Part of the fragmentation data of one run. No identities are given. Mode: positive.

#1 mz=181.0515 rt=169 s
110.035 [95], 123.028 [62], 128.048 [57]
129.038 [64], 138.038 [62], 141.960 [64]
146.058 [100], 153.054 [193], 158.943 [60]
181.049 [999]

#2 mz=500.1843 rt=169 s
137.102 [81], 138.031 [86], 153.053 [125]
165.069 [78], 171.063 [75], 176.093 [75]
181.049 [999], 199.058 [81], 209.150 [107]
343.101 [221]

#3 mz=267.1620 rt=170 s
115.056 [175], 131.047 [154], 141.072 [224]
147.125 [168], 157.029 [154], 231.106 [161]
249.111 [999], 249.149 [245], 250.116 [231]
265.142 [328]

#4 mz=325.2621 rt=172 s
107.069 [274], 109.105 [110], 115.057 [105]
131.050 [148], 163.133 [999], 164.134 [177]
182.119 [118], 254.095 [105], 285.279 [240]
295.133 [177]

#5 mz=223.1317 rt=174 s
107.071 [234], 143.106 [59], 163.133 [999]
164.134 [125], 175.064 [57], 181.085 [91]
200.967 [59], 209.100 [59], 214.119 [101]
223.129 [229]

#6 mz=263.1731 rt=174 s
127.112 [88], 171.100 [132], 182.107 [999]
219.087 [132], 227.127 [259], 227.163 [282]
228.166 [94], 235.057 [223], 245.138 [306]
261.132 [132]

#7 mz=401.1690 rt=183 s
121.040 [66], 211.095 [999], 212.097 [116]
217.084 [71], 219.104 [68], 237.114 [71]
349.192 [68], 383.168 [71], 384.173 [71]
399.188 [87]

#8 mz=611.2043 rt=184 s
129.055 [125], 153.020 [239], 177.054 [302]
225.116 [94], 236.144 [94], 303.084 [999]
304.092 [288], 449.142 [142], 450.145 [125]
465.140 [291]

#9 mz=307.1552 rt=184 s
149.133 [91], 166.069 [99], 167.067 [99]
251.226 [91], 255.174 [87], 271.134 [91]
282.068 [95], 291.165 [83], 305.128 [194]
307.152 [999]

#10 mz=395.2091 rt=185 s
127.076 [75], 127.110 [56], 205.109 [63]
336.183 [56], 375.717 [61], 385.027 [61]
392.704 [56], 393.187 [180], 393.232 [61]
395.204 [999]

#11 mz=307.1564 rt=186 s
107.086 [58], 111.016 [58], 147.031 [55]
172.119 [55], 207.098 [55], 246.081 [55]
250.112 [71], 286.166 [74], 305.133 [114]
307.153 [999]

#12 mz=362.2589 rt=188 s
124.080 [188], 163.073 [279], 215.179 [221]
233.192 [246], 251.199 [532], 280.227 [363]
308.219 [383], 326.232 [999], 327.243 [253]
360.185 [246]

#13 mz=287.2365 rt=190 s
127.074 [55], 127.114 [117], 147.122 [53]
165.074 [58], 184.169 [999], 185.173 [150]
205.206 [55], 244.263 [58], 255.171 [53]
275.033 [60]

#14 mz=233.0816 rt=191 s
91.050 [79], 105.034 [76], 119.086 [69]
143.035 [69], 171.092 [66], 210.027 [66]
215.163 [69], 215.193 [76], 226.074 [72]
233.079 [999]

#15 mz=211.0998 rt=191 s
105.033 [349], 106.037 [42], 125.987 [30]
135.083 [26], 149.059 [999], 149.098 [26]
149.186 [27], 150.062 [119], 195.099 [34]
209.119 [38]

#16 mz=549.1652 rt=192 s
163.062 [134], 181.053 [117], 199.061 [117]
337.010 [123], 337.103 [999], 337.206 [223]
338.100 [190], 375.078 [123], 526.999 [134]
528.299 [134]

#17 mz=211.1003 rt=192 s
105.034 [463], 106.038 [40], 109.898 [22]
149.060 [999], 150.063 [111], 167.979 [22]
179.100 [22], 197.921 [27], 202.102 [23]
209.114 [36]

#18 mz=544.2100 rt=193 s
125.057 [117], 153.055 [317], 181.050 [999]
182.050 [162], 185.080 [298], 186.081 [184]
199.061 [197], 337.105 [209], 343.101 [444]
344.107 [159]

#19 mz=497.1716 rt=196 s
125.059 [140], 139.041 [89], 151.039 [999]
152.041 [133], 153.053 [99], 169.049 [343]
185.081 [292], 253.068 [99], 295.076 [154]
313.090 [461]

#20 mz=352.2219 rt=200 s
107.084 [365], 111.049 [349], 128.069 [381]
259.162 [381], 294.134 [349], 301.853 [365]
332.224 [381], 335.235 [396], 350.208 [365]
352.223 [999]

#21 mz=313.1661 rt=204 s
117.997 [71], 130.079 [61], 149.059 [124]
149.135 [63], 150.068 [73], 167.141 [58]
225.116 [121], 232.107 [73], 279.156 [58]
313.162 [999]

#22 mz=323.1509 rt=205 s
105.073 [535], 111.085 [422], 171.126 [394]
176.082 [366], 188.006 [338], 227.101 [366]
285.279 [999], 303.277 [394], 321.130 [366]
321.172 [647]

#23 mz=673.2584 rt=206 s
140.052 [80], 181.050 [999], 182.056 [129]
199.058 [175], 281.144 [80], 313.097 [100]
331.157 [95], 343.103 [161], 343.148 [112]
511.194 [95]

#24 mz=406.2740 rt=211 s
111.089 [115], 124.084 [106], 229.100 [111]
252.129 [111], 310.084 [115], 312.157 [111]
318.079 [106], 337.218 [111], 404.212 [174]
406.269 [999]

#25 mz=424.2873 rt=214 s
93.046 [61], 110.070 [192], 111.075 [75]
238.116 [43], 265.085 [49], 275.096 [47]
311.185 [50], 347.293 [41], 378.274 [41]
424.282 [999]

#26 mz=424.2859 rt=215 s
110.070 [122], 187.079 [50], 205.080 [50]
274.081 [48], 283.150 [50], 316.110 [54]
374.843 [62], 415.084 [50], 422.263 [56]
424.281 [999]

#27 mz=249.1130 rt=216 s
147.118 [683], 153.068 [578], 157.031 [578]
157.123 [578], 160.055 [683], 195.134 [657]
217.119 [657], 219.063 [605], 226.104 [710]
247.129 [999]

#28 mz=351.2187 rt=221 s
133.108 [87], 223.181 [104], 266.086 [87]
276.086 [101], 276.126 [84], 333.212 [84]
348.182 [101], 349.162 [104], 349.194 [174]
351.214 [999]

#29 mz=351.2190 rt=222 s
121.086 [37], 195.097 [33], 196.029 [37]
199.027 [35], 248.106 [38], 249.151 [33]
272.143 [37], 349.161 [62], 349.196 [152]
351.214 [999]

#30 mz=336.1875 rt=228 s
141.054 [557], 146.061 [557], 165.071 [557]
195.089 [604], 205.094 [534], 250.099 [650]
314.218 [627], 316.213 [557], 318.160 [557]
336.184 [999]

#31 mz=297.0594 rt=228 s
158.978 [139], 160.973 [87], 200.985 [82]
209.116 [180], 210.124 [93], 255.009 [93]
257.246 [297], 258.252 [122], 275.256 [117]
297.056 [999]

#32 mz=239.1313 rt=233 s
97.994 [49], 105.033 [396], 106.039 [107]
121.097 [55], 131.056 [47], 163.075 [999]
164.079 [75], 167.106 [55], 205.205 [51]
223.168 [79]

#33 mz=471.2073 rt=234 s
106.080 [126], 137.059 [98], 147.043 [94]
207.081 [283], 235.077 [122], 261.111 [114]
309.149 [999], 310.152 [102], 415.121 [98]
469.200 [114]

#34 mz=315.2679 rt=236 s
123.074 [25], 149.061 [101], 152.152 [25]
212.201 [999], 213.205 [132], 214.212 [31]
214.237 [25], 251.160 [28], 289.211 [28]
315.266 [49]

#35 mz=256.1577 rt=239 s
105.033 [224], 106.036 [72], 119.088 [39]
157.123 [52], 163.075 [999], 164.080 [107]
209.152 [52], 219.207 [75], 238.082 [36]
239.123 [81]

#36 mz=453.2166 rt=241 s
148.052 [135], 155.071 [126], 251.163 [140]
268.162 [107], 277.147 [135], 301.145 [126]
415.242 [112], 451.227 [219], 451.267 [537]
453.213 [999]

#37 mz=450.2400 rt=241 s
113.060 [109], 127.075 [87], 155.071 [120]
173.080 [79], 245.146 [90], 389.177 [81]
433.207 [999], 434.211 [135], 435.211 [155]
450.242 [114]

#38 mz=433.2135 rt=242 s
111.042 [472], 113.058 [439], 155.071 [999]
173.086 [549], 213.112 [340], 217.108 [362]
245.139 [329], 345.155 [384], 389.186 [395]
413.216 [329]

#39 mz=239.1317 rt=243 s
105.034 [248], 106.037 [37], 117.091 [139]
163.075 [999], 164.078 [206], 217.224 [21]
221.128 [21]

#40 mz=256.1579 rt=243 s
105.033 [206], 117.090 [213], 135.116 [46]
163.076 [999], 163.151 [76], 164.078 [215]
197.078 [63], 220.210 [61], 239.132 [49]
256.156 [45]

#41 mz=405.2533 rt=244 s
135.082 [129], 143.109 [165], 171.103 [262]
189.114 [200], 217.146 [513], 227.131 [419]
245.138 [599], 369.226 [349], 387.239 [999]
388.240 [168]

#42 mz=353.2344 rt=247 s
183.100 [42], 189.165 [40], 195.106 [67]
209.109 [40], 219.183 [42], 245.196 [45]
336.175 [52], 351.173 [87], 351.213 [343]
353.229 [999]

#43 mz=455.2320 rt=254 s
131.054 [39], 151.111 [46], 173.093 [48]
237.095 [64], 245.135 [41], 277.144 [42]
291.152 [50], 347.085 [46], 409.220 [41]
455.226 [999]

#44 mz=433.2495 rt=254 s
107.089 [123], 125.093 [126], 171.100 [166]
189.113 [157], 227.127 [912], 245.137 [988]
246.141 [278], 397.219 [230], 415.234 [999]
416.236 [132]

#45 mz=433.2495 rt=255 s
171.098 [94], 209.077 [71], 227.128 [461]
228.131 [135], 245.138 [999], 246.143 [157]
397.224 [247], 415.232 [540], 416.232 [133]
433.254 [77]

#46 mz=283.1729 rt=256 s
97.101 [104], 107.049 [999], 108.053 [270]
135.116 [147], 146.078 [97], 153.095 [158]
159.083 [101], 189.124 [223], 228.208 [93]
265.260 [93]

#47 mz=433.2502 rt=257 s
227.127 [764], 228.132 [84], 229.138 [78]
245.137 [570], 246.146 [73], 397.222 [348]
398.225 [86], 415.232 [999], 416.235 [238]
417.242 [76]

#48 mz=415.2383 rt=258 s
115.087 [104], 125.095 [108], 171.103 [142]
189.112 [104], 227.126 [738], 245.134 [127]
397.228 [171], 398.253 [130], 413.274 [186]
415.232 [999]

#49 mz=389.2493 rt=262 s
121.040 [500], 139.050 [999], 149.099 [370]
173.114 [370], 183.097 [338], 261.061 [355]
353.212 [387], 355.211 [338], 371.042 [403]
372.238 [355]

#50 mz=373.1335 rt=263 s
154.020 [134], 156.075 [103], 197.046 [91]
229.145 [79], 311.065 [82], 313.073 [152]
314.073 [128], 353.194 [91], 358.100 [121]
373.128 [999]

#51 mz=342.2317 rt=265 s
105.034 [302], 107.085 [179], 163.074 [999]
175.147 [184], 193.159 [231], 228.123 [198]
249.181 [325], 250.185 [236], 267.195 [273]
268.194 [221]

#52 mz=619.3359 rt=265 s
199.125 [115], 203.052 [115], 234.141 [78]
255.228 [139], 256.233 [78], 309.192 [100]
365.102 [76], 457.275 [134], 459.263 [78]
619.329 [999]

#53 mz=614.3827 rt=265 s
124.080 [81], 155.094 [81], 163.059 [155]
237.221 [121], 238.226 [112], 255.232 [999]
256.234 [256], 273.243 [144], 274.245 [95]
525.497 [86]

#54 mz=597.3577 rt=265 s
153.070 [76], 163.061 [240], 237.222 [105]
255.232 [999], 256.237 [135], 273.244 [94]
317.161 [92], 325.121 [92], 375.267 [69]
595.350 [84]

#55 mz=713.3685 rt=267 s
127.038 [151], 135.031 [248], 169.093 [139]
255.229 [221], 261.059 [999], 262.064 [321]
279.073 [538], 405.099 [500], 423.117 [457]
441.124 [403]

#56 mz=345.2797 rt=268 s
145.094 [36], 159.072 [45], 163.075 [62]
164.081 [52], 215.919 [32], 226.216 [999]
227.220 [191], 291.196 [36], 326.238 [37]
345.276 [406]

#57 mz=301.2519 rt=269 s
102.056 [105], 119.080 [73], 120.091 [76]
219.033 [73], 221.089 [73], 226.217 [999]
227.221 [155], 258.251 [93], 266.247 [85]
284.224 [143]

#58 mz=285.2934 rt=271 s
103.077 [79], 109.102 [134], 123.114 [85]
153.127 [94], 189.161 [65], 240.232 [999]
241.236 [262], 243.232 [96], 251.986 [57]
283.152 [53]

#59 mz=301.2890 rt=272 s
135.115 [26], 139.075 [26], 139.115 [27]
240.233 [999], 241.234 [171], 254.247 [59]
255.247 [38], 299.191 [30], 299.305 [37]
301.287 [241]

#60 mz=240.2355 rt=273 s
105.030 [589], 119.961 [640], 144.011 [563]
147.026 [640], 163.075 [999], 169.047 [563]
183.174 [589], 194.107 [717], 199.076 [563]
224.183 [640]

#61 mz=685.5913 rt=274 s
124.080 [33], 133.085 [22], 240.232 [999]
241.234 [208], 242.239 [35], 343.295 [846]
344.299 [192], 345.299 [53], 365.274 [47]
685.582 [361]

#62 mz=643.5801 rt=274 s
101.058 [77], 240.231 [999], 241.235 [194]
301.284 [268], 317.197 [84], 343.295 [607]
344.299 [141], 348.212 [74], 365.276 [144]
643.574 [77]

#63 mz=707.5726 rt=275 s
133.087 [88], 168.104 [105], 177.111 [129]
240.231 [231], 307.276 [135], 365.140 [99]
365.277 [999], 366.282 [322], 705.069 [88]
707.572 [649]

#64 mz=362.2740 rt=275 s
106.035 [396], 111.074 [413], 119.084 [379]
163.077 [758], 204.074 [413], 228.138 [413]
240.232 [844], 307.272 [999], 319.140 [396]
347.306 [551]

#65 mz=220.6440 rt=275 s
84.119 [56], 121.028 [141], 130.965 [45]
132.091 [56], 149.023 [999], 163.014 [45]
177.055 [838], 195.100 [63], 207.039 [49]
209.135 [155]

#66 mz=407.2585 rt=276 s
121.041 [212], 139.051 [325], 233.114 [100]
245.075 [92], 266.135 [133], 278.134 [104]
388.209 [154], 404.180 [108], 405.230 [133]
407.254 [999]

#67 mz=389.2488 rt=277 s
93.071 [139], 95.052 [107], 96.065 [73]
139.053 [142], 149.020 [139], 178.133 [84]
181.064 [73], 217.996 [73], 233.160 [73]
389.245 [999]

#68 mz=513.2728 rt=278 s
111.079 [65], 193.134 [90], 201.128 [78]
237.212 [68], 290.796 [68], 293.156 [74]
342.099 [78], 369.233 [74], 437.209 [74]
513.267 [999]

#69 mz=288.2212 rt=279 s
106.050 [999], 109.105 [213], 129.065 [222]
183.175 [213], 209.051 [213], 217.204 [205]
223.095 [213], 245.075 [341], 268.148 [205]
286.279 [265]

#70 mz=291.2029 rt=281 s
161.097 [37], 207.177 [36], 217.193 [48]
245.192 [56], 255.177 [65], 273.187 [999]
274.192 [256], 275.187 [71], 288.288 [47]
289.295 [136]

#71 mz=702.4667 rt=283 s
197.191 [122], 201.097 [136], 262.259 [129]
280.263 [304], 281.253 [136], 298.275 [178]
316.284 [999], 317.288 [304], 387.182 [119]
409.164 [189]

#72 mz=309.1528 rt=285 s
137.059 [537], 157.059 [589], 161.059 [642]
162.066 [589], 185.096 [557], 215.110 [589]
235.078 [684], 253.086 [589], 277.126 [999]
307.188 [547]

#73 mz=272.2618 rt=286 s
95.088 [75], 97.973 [96], 97.996 [82]
104.073 [140], 108.053 [75], 136.004 [79]
151.111 [79], 157.892 [79], 254.246 [999]
255.250 [240]

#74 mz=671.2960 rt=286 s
112.047 [60], 164.074 [53], 226.122 [53]
255.082 [53], 265.176 [62], 276.222 [60]
469.223 [53], 669.283 [53], 669.388 [85]
671.288 [999]

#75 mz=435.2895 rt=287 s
165.060 [107], 183.026 [99], 273.069 [96]
302.045 [96], 327.047 [142], 330.033 [86]
345.058 [163], 357.062 [104], 403.102 [121]
433.149 [999]

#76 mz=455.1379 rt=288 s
145.101 [75], 233.078 [79], 400.296 [89]
425.087 [103], 426.090 [96], 438.132 [79]
440.105 [205], 453.212 [103], 453.243 [106]
455.131 [999]

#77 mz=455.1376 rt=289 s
215.143 [63], 255.232 [127], 256.236 [130]
266.177 [63], 331.218 [61], 356.152 [61]
376.979 [61], 435.248 [63], 440.106 [218]
455.132 [999]

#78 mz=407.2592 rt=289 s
111.045 [60], 119.045 [55], 121.039 [236]
122.047 [52], 213.121 [50], 389.241 [167]
390.229 [93], 391.257 [62], 405.262 [52]
407.254 [999]

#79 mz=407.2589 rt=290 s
101.063 [52], 121.039 [179], 361.817 [48]
376.728 [52], 389.243 [236], 390.240 [73]
391.258 [55], 405.222 [48], 405.258 [113]
407.253 [999]

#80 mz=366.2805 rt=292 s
94.047 [180], 94.065 [180], 110.071 [863]
111.076 [180], 156.077 [999], 157.081 [288]
225.075 [273], 227.098 [187], 320.270 [280]
348.263 [482]

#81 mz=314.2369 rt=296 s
106.050 [166], 149.063 [181], 189.110 [117]
251.075 [106], 254.248 [999], 255.246 [158]
268.260 [147], 297.304 [98], 298.273 [170]
314.233 [143]

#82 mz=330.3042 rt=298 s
143.108 [118], 149.058 [440], 155.106 [136]
228.231 [93], 264.271 [322], 277.216 [107]
294.278 [999], 295.283 [229], 312.292 [97]
313.296 [93]

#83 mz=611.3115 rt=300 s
116.087 [91], 145.065 [94], 319.165 [94]
325.146 [94], 365.137 [124], 439.765 [91]
462.712 [109], 554.035 [105], 609.329 [265]
611.305 [999]

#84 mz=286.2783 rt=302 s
91.054 [66], 123.117 [66], 125.097 [77]
193.194 [70], 197.187 [68], 238.254 [109]
250.253 [83], 251.244 [70], 268.262 [999]
269.268 [208]

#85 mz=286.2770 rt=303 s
115.038 [86], 191.138 [86], 201.071 [90]
209.152 [104], 217.195 [187], 238.251 [162]
243.237 [108], 255.994 [93], 268.263 [999]
269.265 [395]

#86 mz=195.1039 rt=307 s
95.049 [88], 105.035 [172], 135.076 [81]
139.040 [105], 149.058 [126], 151.118 [81]
167.070 [999], 168.072 [231], 184.096 [95]
195.101 [123]

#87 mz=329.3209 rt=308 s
105.034 [56], 113.964 [33], 149.104 [33]
223.157 [34], 250.149 [32], 268.263 [999]
269.265 [178], 312.238 [32], 327.339 [38]
329.317 [236]

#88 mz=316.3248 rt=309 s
105.033 [104], 106.033 [56], 149.061 [240]
173.135 [59], 214.148 [74], 217.192 [65]
279.229 [56], 299.203 [74], 314.318 [86]
316.321 [999]

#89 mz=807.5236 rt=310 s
119.082 [93], 268.264 [371], 269.263 [117]
290.244 [137], 335.303 [119], 371.329 [93]
393.308 [999], 394.314 [221], 437.192 [263]
438.191 [141]

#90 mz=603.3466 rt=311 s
125.095 [161], 227.128 [607], 397.222 [545]
398.225 [137], 415.232 [999], 416.237 [192]
567.319 [358], 568.320 [111], 585.331 [387]
586.331 [219]

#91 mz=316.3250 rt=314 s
105.033 [33], 106.050 [286], 106.087 [36]
149.060 [41], 163.077 [103], 163.108 [37]
211.204 [60], 281.210 [77], 301.218 [36]
316.321 [999]

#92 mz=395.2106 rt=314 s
105.034 [214], 129.057 [69], 177.091 [999]
178.094 [71], 201.111 [169], 273.171 [231]
274.167 [67], 377.195 [109], 393.186 [62]
393.309 [69]

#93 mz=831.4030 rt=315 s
177.093 [48], 217.037 [48], 267.083 [56]
417.188 [999], 418.197 [227], 419.196 [96]
427.214 [50], 437.193 [134], 437.300 [50]
438.200 [74]

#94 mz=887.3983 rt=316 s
243.003 [45], 261.128 [41], 277.085 [39]
390.728 [50], 418.181 [45], 624.261 [41]
752.904 [43], 866.383 [46], 885.299 [52]
887.388 [999]

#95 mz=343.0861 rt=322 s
105.033 [999], 149.060 [878], 163.075 [293]
264.999 [159], 283.023 [351], 285.022 [146]
323.216 [171], 341.085 [226], 341.260 [146]
343.084 [623]

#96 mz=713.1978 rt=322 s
105.034 [194], 149.060 [129], 160.991 [201]
179.003 [198], 197.011 [171], 309.185 [144]
338.108 [179], 399.075 [999], 400.082 [213]
417.090 [334]

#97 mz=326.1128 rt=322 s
105.034 [446], 149.060 [478], 236.236 [319]
237.225 [287], 267.267 [999], 280.265 [468]
285.279 [690], 307.196 [276], 307.259 [329]
308.257 [351]

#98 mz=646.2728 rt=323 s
105.034 [40], 149.060 [248], 150.062 [22]
315.123 [122], 337.105 [999]

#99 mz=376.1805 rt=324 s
93.076 [52], 105.034 [201], 107.082 [61]
109.101 [52], 149.060 [999], 150.064 [302]
189.099 [55], 317.668 [55], 337.103 [90]
343.248 [59]

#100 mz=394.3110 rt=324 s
110.071 [999], 151.148 [284], 154.083 [370]
156.075 [444], 238.017 [407], 263.121 [296]
277.144 [296], 371.185 [308], 376.297 [370]
392.292 [345]

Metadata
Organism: Homo sapiens
Acquired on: maXis
Preparation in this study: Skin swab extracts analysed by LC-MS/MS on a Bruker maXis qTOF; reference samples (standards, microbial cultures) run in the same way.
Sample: material: skin swab
Study: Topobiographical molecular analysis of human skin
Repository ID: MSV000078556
